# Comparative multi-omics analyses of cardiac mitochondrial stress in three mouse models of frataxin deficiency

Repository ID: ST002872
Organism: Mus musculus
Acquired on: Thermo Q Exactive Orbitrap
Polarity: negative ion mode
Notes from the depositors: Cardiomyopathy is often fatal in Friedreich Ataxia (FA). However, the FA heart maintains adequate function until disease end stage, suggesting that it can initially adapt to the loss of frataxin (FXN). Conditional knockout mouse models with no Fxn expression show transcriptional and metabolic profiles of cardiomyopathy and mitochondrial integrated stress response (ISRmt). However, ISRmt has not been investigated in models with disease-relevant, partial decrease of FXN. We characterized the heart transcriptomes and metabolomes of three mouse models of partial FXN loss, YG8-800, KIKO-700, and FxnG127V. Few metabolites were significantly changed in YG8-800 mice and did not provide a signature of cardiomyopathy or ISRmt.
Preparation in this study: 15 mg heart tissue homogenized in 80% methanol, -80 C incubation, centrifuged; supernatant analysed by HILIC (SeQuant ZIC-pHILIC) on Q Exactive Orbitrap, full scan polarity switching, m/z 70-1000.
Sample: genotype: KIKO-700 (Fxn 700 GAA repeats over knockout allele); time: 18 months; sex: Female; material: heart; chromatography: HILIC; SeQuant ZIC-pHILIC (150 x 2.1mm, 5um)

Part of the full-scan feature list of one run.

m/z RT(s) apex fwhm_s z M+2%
179.035 280 2.5e5 21 1 -
227.067 280 1.7e5 19 - -
263.044 281 1.8e5 17 - -
89.024 282 1.1e6 13 - -
111.020 286 1.6e6 18 1 1
162.077 288 6.1e5 17 1 -
122.025 293 1.9e5 31 - -
233.103 297 4.1e5 16 1 -
206.085 301 3.3e6 18 1 4
89.024 301 1.1e6 16 - -
131.071 303 2.1e5 19 - -
129.019 306 4.5e5 32 - -
116.972 315 2.0e5 49 - -
135.971 316 4.3e5 18 - -
124.991 316 3.0e5 4 - -
348.092 321 3.2e5 18 1 -
326.110 322 5.0e7 17 1 2
134.047 322 2.4e7 19 1 -
302.066 322 1.5e7 19 1 32
266.089 322 1.1e7 16 1 1
329.085 322 4.8e6 22 1 2
312.095 322 1.3e6 18 - -
533.186 322 1.1e6 14 1 4
135.044 322 4.2e5 22 - -
267.086 322 1.5e5 18 - -
124.991 323 8.7e5 10 - -
88.004 324 9.8e5 43 - -
117.056 324 4.3e5 16 1 -
178.051 324 3.1e5 13 - -
122.025 324 2.1e5 28 1 -
124.004 325 1.7e5 215 - -
313.099 325 1.6e5 17 1 -
408.101 325 1.5e5 23 - -
141.017 329 3.1e6 416 1 -
130.087 329 2.7e5 7 - -
124.004 331 1.6e5 116 - -
197.043 333 1.6e5 16 - -
89.024 335 1.1e6 37 - -
124.007 335 1.7e5 5 - -
122.025 341 1.8e5 9 - -
146.966 352 5.4e5 33 - -
122.025 356 1.8e5 5 - -
136.999 361 3.0e5 208 - -
89.024 362 1.1e6 21 - -
117.019 362 9.7e5 48 - -
243.062 365 5.1e6 15 1 1
279.039 365 2.6e6 17 1 32
325.065 365 2.5e5 17 1 -
124.007 365 1.7e5 5 - -
306.058 366 2.1e6 20 1 2
303.083 366 8.9e5 15 1 2
133.992 366 2.3e5 17 - -
122.025 366 2.0e5 38 - -
124.007 370 3.6e5 5 - -
89.024 372 1.2e6 11 - -
117.019 372 1.0e6 40 - -
88.004 372 9.3e5 64 - -
287.161 374 6.9e5 15 1 -
151.061 375 3.0e5 18 - -
117.056 379 2.3e5 36 1 -
220.009 383 3.0e5 17 1 -
135.031 384 6.6e6 15 1 -
293.052 385 3.1e5 12 1 -
217.034 386 3.4e5 17 1 -
192.990 386 2.1e5 17 1 33
96.970 390 2.2e5 58 - -
109.004 393 4.7e6 275 - -
134.895 393 2.2e5 30 - -
208.986 393 1.6e5 52 1 34
115.040 399 2.6e5 578 1 -
122.025 399 1.9e5 13 - -
164.072 402 2.4e6 5 - -
253.093 405 2.7e5 16 1 -
103.040 406 8.3e5 21 - -
146.966 407 6.6e5 36 - -
164.072 408 3.4e6 12 1 -
158.118 419 4.8e5 14 1 -
112.999 419 3.6e5 189 - -
202.108 419 2.6e5 14 1 -
262.129 419 2.0e5 13 1 -
130.087 422 7.4e6 15 1 -
132.012 422 4.5e5 13 1 5
156.005 422 1.6e5 356 - -
155.002 426 2.0e5 68 - -
267.073 434 9.2e6 15 1 1
437.214 434 5.4e5 11 1 3
535.154 434 3.8e5 12 1 6
303.050 434 2.5e5 16 1 -
486.184 434 2.1e5 12 1 -
557.136 434 1.7e5 14 1 -
218.103 435 7.4e6 14 1 1
309.112 435 4.1e5 14 1 5
254.080 435 2.7e5 15 1 28
281.099 436 6.7e5 15 1 -
330.069 437 2.8e5 15 - -
349.076 439 3.1e5 17 1 -
89.024 440 1.3e6 49 - -
82.954 442 2.3e5 20 - -
122.025 444 2.1e5 44 - -
112.986 445 4.0e6 5 1 -
112.052 445 1.9e6 81 - -
146.046 445 2.1e5 5 - -
89.024 446 1.3e6 26 - -
299.006 453 2.2e5 33 - -
166.018 455 2.9e5 16 1 6
174.992 455 1.8e5 41 - -
233.030 458 1.8e5 97 - -
103.040 459 7.5e6 4 - -
283.028 459 1.6e5 33 1 -
185.043 464 1.5e5 14 - -
129.019 465 5.9e5 161 - -
242.078 465 5.9e5 17 1 -
199.038 465 2.7e5 15 1 31
103.040 467 1.3e7 13 1 1
223.082 467 1.5e6 15 1 2
226.996 467 1.1e6 22 - -
203.082 467 9.3e5 15 1 -
228.993 467 3.5e5 21 1 -
163.061 467 2.2e5 17 1 -
122.025 467 1.9e5 9 - -
285.094 468 2.5e5 13 1 -
173.009 468 2.2e5 60 1 -
258.075 468 1.9e5 14 - -
142.998 468 1.6e5 44 - -
226.012 468 1.5e5 37 - -
148.044 469 1.2e6 14 1 4
89.024 471 1.6e6 9 - -
178.018 471 8.9e5 14 1 4
208.986 471 2.7e5 39 1 29
222.098 471 2.1e5 18 1 -
155.002 473 1.6e5 37 - -
88.004 474 9.5e5 52 - -
89.024 477 2.0e7 4 - -
243.062 477 1.9e5 15 1 -
187.042 483 5.8e6 19 1 -
186.045 483 1.5e6 19 1 25
117.019 483 1.1e6 81 - -
89.022 483 8.4e5 6 - -
89.014 483 1.6e5 11 - -
88.004 485 8.9e5 18 1 2
89.024 486 1.5e8 5 - -
201.038 487 8.6e5 16 1 -
171.027 487 8.0e5 21 1 -
247.013 487 4.9e5 23 - -
277.024 487 3.6e5 16 1 -
221.012 487 3.2e5 14 1 -
179.056 488 4.4e5 14 1 -
261.046 488 2.8e5 18 1 -
307.035 488 1.8e5 14 - -
89.024 490 1.7e8 14 1 1
125.001 491 1.9e5 18 - -
122.025 491 1.9e5 15 - -
89.020 492 2.8e5 16 - -
89.030 492 2.2e5 14 - -
89.004 492 2.1e5 6 - -
89.002 493 3.7e5 6 - -
231.036 493 2.7e5 25 - -
89.002 495 4.2e5 5 - -
146.966 495 3.2e5 57 - -
117.019 496 1.1e6 26 - -
87.009 496 5.6e5 149 - -
130.087 496 4.9e5 102 - -
182.049 497 1.5e5 14 - -
75.009 498 5.6e5 9 - -
114.056 498 2.7e5 5 - -
165.077 498 2.5e5 14 1 -
155.002 501 1.8e5 18 - -
116.072 502 3.4e6 15 1 1
89.024 505 5.5e7 19 - -
254.015 506 1.1e6 29 1 -
282.084 506 4.2e5 16 1 -
114.056 507 1.2e6 15 1 -
151.026 510 2.7e6 8 - -
236.004 510 4.1e5 26 - -
146.966 512 1.4e6 22 - -
151.061 512 1.9e5 17 - -
219.977 513 1.5e5 24 - -
214.022 515 4.5e5 19 - -
222.134 515 2.1e5 15 1 -
151.026 516 3.2e6 15 1 -
287.161 516 3.9e5 15 1 -
213.013 516 1.6e5 11 - -
122.025 520 2.0e5 47 - -
143.991 523 1.6e5 30 - -
89.024 528 2.1e7 14 - -
223.093 528 1.7e5 11 - -
218.140 529 2.1e5 14 1 -
220.119 531 3.7e6 15 1 1
146.082 531 1.7e6 15 1 -
142.998 532 1.4e5 14 - -
208.986 533 1.9e5 17 - -
196.074 533 1.8e5 15 - -
146.046 536 5.7e5 15 1 -
222.134 537 5.1e5 9 1 -
199.072 537 1.5e5 14 1 8
144.030 538 1.6e5 21 - -
89.024 541 1.6e7 7 - -
180.067 541 1.3e6 16 1 -
217.003 542 2.4e6 88 1 -
226.996 542 4.6e5 32 1 31
203.023 542 2.3e5 83 - -
180.088 543 1.1e7 16 1 1
201.025 543 1.7e6 87 - -
156.043 543 4.2e5 12 1 34
96.970 543 3.0e5 36 - -
202.026 543 1.8e5 88 1 -
124.991 544 2.3e6 5 - -
120.066 544 2.5e5 15 - -
174.992 546 2.0e5 48 - -
92.975 547 2.5e5 283 - -
116.972 547 1.6e5 50 - -
102.020 548 1.5e6 15 1 -
299.006 548 2.5e5 48 1 -
157.036 548 2.3e5 5 - -
283.028 548 1.8e5 47 1 -
124.991 549 3.5e6 13 1 4
189.040 549 1.2e6 15 1 2
146.966 550 3.5e5 43 - -
126.905 553 6.3e5 26 - -
72.993 554 1.6e5 186 - -
157.036 562 1.4e6 19 - -
75.009 562 7.6e5 124 1 -
181.072 566 4.3e5 19 1 -
217.048 566 3.0e5 18 1 31
155.002 571 2.3e5 72 - -
181.029 575 3.9e5 12 1 5
195.044 579 3.1e5 14 1 -
784.149 581 2.2e5 13 1 9
252.066 581 2.2e5 14 - -
215.033 584 7.7e5 14 1 34
242.052 585 3.0e5 15 1 -
88.040 587 1.3e6 4 - -
208.082 587 4.8e5 10 1 -
101.024 589 4.1e5 266 - -
215.040 589 1.5e5 7 - -
283.113 590 7.6e5 27 - -
130.051 590 5.8e5 10 - -
242.080 593 2.6e5 15 - -
239.115 593 1.5e5 12 1 -
316.116 594 9.8e5 15 1 -
387.165 594 4.6e5 13 1 -
88.040 595 2.2e7 4 1 -
105.019 595 7.3e5 13 1 -
139.984 595 3.8e5 9 - -
130.087 595 3.2e5 11 - -
130.057 595 2.2e5 7 - -
302.055 595 1.5e5 12 - -
130.052 596 6.1e5 16 1 -
310.125 598 4.5e5 23 - -
166.039 598 3.1e5 18 1 34
137.986 598 1.5e5 29 - -
130.062 599 3.9e7 16 1 -
261.131 599 2.2e6 15 1 1
131.065 599 1.8e6 16 1 -
89.044 599 8.7e5 22 1 -
392.201 599 8.1e5 15 1 -
131.046 599 3.2e5 12 - -
212.065 599 3.2e5 33 - -
785.408 599 2.2e5 16 1 -
523.270 599 1.6e5 16 1 -
88.040 600 2.7e7 21 1 -
131.059 600 4.7e5 16 1 -
654.339 600 3.1e5 16 1 -
107.996 600 2.0e5 23 - -
130.058 601 2.7e5 10 1 8
88.037 602 1.9e5 15 - -
112.999 605 3.6e5 135 - -
89.024 606 6.8e6 6 - -
117.019 606 1.2e6 99 - -
99.009 606 2.2e5 40 - -
118.051 607 9.3e6 13 1 1
101.024 607 4.7e5 28 - -
154.062 608 9.0e6 15 1 -
89.024 608 6.8e6 34 - -
126.031 608 7.4e5 15 - -
298.114 608 6.9e5 13 1 -
125.018 608 5.4e5 17 - -
334.125 608 3.2e5 12 1 -
228.081 608 2.9e5 16 1 -
367.105 608 2.6e5 11 1 -
113.048 608 1.8e5 43 - -
112.052 610 1.6e7 43 1 -
110.036 610 3.4e5 24 - -
130.087 612 3.9e5 18 - -
113.024 612 2.0e5 47 1 -
178.072 612 1.9e5 12 - -
126.031 613 7.8e5 9 - -
179.056 613 5.8e5 39 - -
143.035 613 2.6e5 333 - -
100.004 613 2.0e5 27 - -
287.052 613 1.7e5 12 - -
215.033 615 8.4e5 10 1 34
129.019 615 7.7e5 126 - -
155.002 615 2.8e5 88 - -
242.052 615 2.2e5 12 - -
245.043 616 4.4e6 9 1 2
124.007 616 9.6e5 6 - -
117.019 618 1.2e6 10 - -
191.056 618 2.3e5 12 - -
108.012 620 7.4e5 7 1 -
271.004 620 5.7e5 32 1 8
165.040 620 2.3e5 12 - -
163.025 620 1.7e5 13 - -
135.030 621 4.6e6 10 1 -
167.021 621 1.2e6 10 1 2
126.031 621 7.9e5 47 - -
110.025 621 2.7e5 304 - -
292.036 622 7.9e5 8 1 7
117.019 624 1.2e6 7 - -
206.010 624 2.4e5 25 - -
79.957 628 1.7e6 7 - -
124.000 628 4.4e5 14 - -
130.087 628 4.2e5 41 - -
87.009 628 3.9e5 14 - -
123.818 628 2.3e5 13 - -
88.040 629 1.2e6 15 - -
123.970 629 9.8e5 6 - -
124.020 629 2.2e5 8 - -
123.996 629 2.2e5 16 - -
124.197 629 1.8e5 12 - -
123.990 629 1.6e5 12 - -
499.051 630 5.1e6 12 1 17
125.004 630 1.1e6 16 1 6
999.107 630 5.2e5 14 - -
124.007 631 3.2e8 15 1 5
249.022 631 3.6e7 14 1 9
125.010 631 7.5e6 15 - -
79.957 631 1.7e6 7 - -
624.065 631 1.7e6 14 1 23
117.019 631 1.1e6 5 - -
250.020 631 3.7e5 13 - -
811.587 631 2.0e5 14 - -
936.601 631 1.8e5 19 - -
106.981 631 1.7e5 13 - -
112.055 631 1.7e5 35 - -
125.007 633 2.4e6 15 1 14
749.079 633 1.1e6 14 1 29
874.094 633 9.0e5 14 1 39
124.003 634 1.6e6 9 - -
117.019 634 1.0e6 6 - -
123.972 634 7.1e5 9 - -
270.076 634 6.7e5 14 1 -
374.036 634 4.4e5 12 - -
249.008 634 2.3e5 14 - -
145.062 635 5.1e7 15 1 1
124.002 635 2.3e6 15 - -
127.051 635 1.6e6 17 1 -
124.013 635 9.3e5 14 - -
124.015 635 5.9e5 16 - -
146.059 635 3.9e5 15 - -
123.998 635 3.8e5 12 1 -
89.024 636 5.4e6 7 - -
146.065 636 3.0e6 15 1 -
103.040 636 5.0e5 8 - -
874.595 636 1.5e5 13 - -
145.067 637 3.8e5 15 - -
403.555 638 3.4e5 20 - -
112.985 640 8.9e5 54 - -
74.025 643 1.0e6 4 - -
151.015 644 9.0e5 22 - -
119.976 644 3.4e5 17 - -
74.025 646 4.4e6 4 - -
134.895 646 8.6e5 21 - -
135.971 646 3.3e5 29 - -
181.038 646 3.2e5 12 - -
468.139 646 2.8e5 10 1 -
89.024 647 5.2e6 29 - -
133.014 647 2.8e5 20 - -
226.996 648 4.4e5 21 1 33
101.024 648 4.3e5 42 1 -
308.099 648 1.8e5 9 - -
379.101 649 1.1e6 10 1 35
294.083 649 8.6e5 10 1 -
135.030 649 8.1e5 20 - -
173.009 649 6.9e5 18 1 -
114.020 649 6.1e5 16 - -
787.115 649 4.0e5 10 1 11
166.029 649 3.6e5 15 - -
260.089 649 2.0e5 11 - -
137.986 649 1.8e5 23 - -
209.030 649 1.7e5 23 - -
131.046 651 1.1e7 11 1 -
662.101 651 1.8e6 13 1 5
113.036 651 9.8e5 11 1 -
179.056 651 6.3e5 12 1 -
167.023 651 2.6e5 11 - -
181.966 651 2.1e5 16 - -
74.025 652 7.8e6 5 1 1
540.053 652 8.1e5 12 1 3
331.072 652 1.5e5 15 - -
195.051 653 2.0e6 15 1 2
129.019 653 1.5e6 26 - -
698.078 653 1.2e6 11 1 35
147.030 653 8.9e5 34 - -
576.030 653 4.4e5 11 1 28
74.025 654 7.8e6 11 1 1
208.934 654 1.6e6 12 - -
210.931 654 6.9e5 12 - -
145.014 654 3.6e5 23 1 -
146.046 654 3.5e5 15 - -
